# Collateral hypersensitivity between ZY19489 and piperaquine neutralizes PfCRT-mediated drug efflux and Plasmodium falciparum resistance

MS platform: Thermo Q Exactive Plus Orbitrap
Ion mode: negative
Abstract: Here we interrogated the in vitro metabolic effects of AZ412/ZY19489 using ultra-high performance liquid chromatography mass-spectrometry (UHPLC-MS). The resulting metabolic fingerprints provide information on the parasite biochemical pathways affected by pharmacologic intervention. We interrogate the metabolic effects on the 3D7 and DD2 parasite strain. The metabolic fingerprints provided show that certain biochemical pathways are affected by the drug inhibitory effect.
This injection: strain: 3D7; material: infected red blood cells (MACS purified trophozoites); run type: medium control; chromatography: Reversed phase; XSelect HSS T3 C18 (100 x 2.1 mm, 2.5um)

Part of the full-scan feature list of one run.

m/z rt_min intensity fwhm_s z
436.053 3.88 7.9e4 7 -
442.070 3.89 8.5e4 9 -
214.034 3.90 3.4e5 37 -
229.998 3.90 1.4e5 33 -
309.032 3.90 9.4e4 13 -
200.018 3.90 7.2e4 38 -
127.001 4.15 1.1e5 119 -
155.002 4.33 5.9e5 175 -
116.035 4.47 7.4e4 12 -
425.081 4.64 2.1e5 6 1
274.105 4.76 8.1e4 4 -
219.078 4.85 3.0e5 7 1
186.052 5.02 7.9e4 4 -
167.997 5.20 5.3e5 6 1
173.984 5.20 8.2e4 6 -
249.971 5.20 7.0e4 6 -
234.006 5.21 8.2e4 6 -
255.988 5.21 6.1e4 6 -
223.020 5.46 1.1e5 120 -
155.072 5.62 7.5e5 116 -
250.145 5.62 1.3e5 335 -
299.006 5.62 1.1e5 118 -
202.988 5.63 1.7e5 121 -
182.989 5.70 7.6e5 7 -
279.233 5.71 6.4e4 198 -
195.139 5.72 7.9e4 229 -
239.129 5.73 2.1e5 200 -
213.150 5.73 1.0e5 220 -
169.124 5.74 7.9e4 342 -
155.108 5.78 5.1e5 342 -
185.155 5.78 2.5e5 330 -
199.170 5.78 1.7e5 335 -
213.186 5.78 1.1e5 339 -
199.134 5.79 1.4e5 233 1
241.218 5.79 1.0e5 330 -
227.202 5.98 2.6e5 337 -
225.113 5.98 8.6e4 176 1
178.973 5.99 4.0e5 49 -
164.957 5.99 7.8e4 18 -
114.056 6.01 3.4e5 85 -
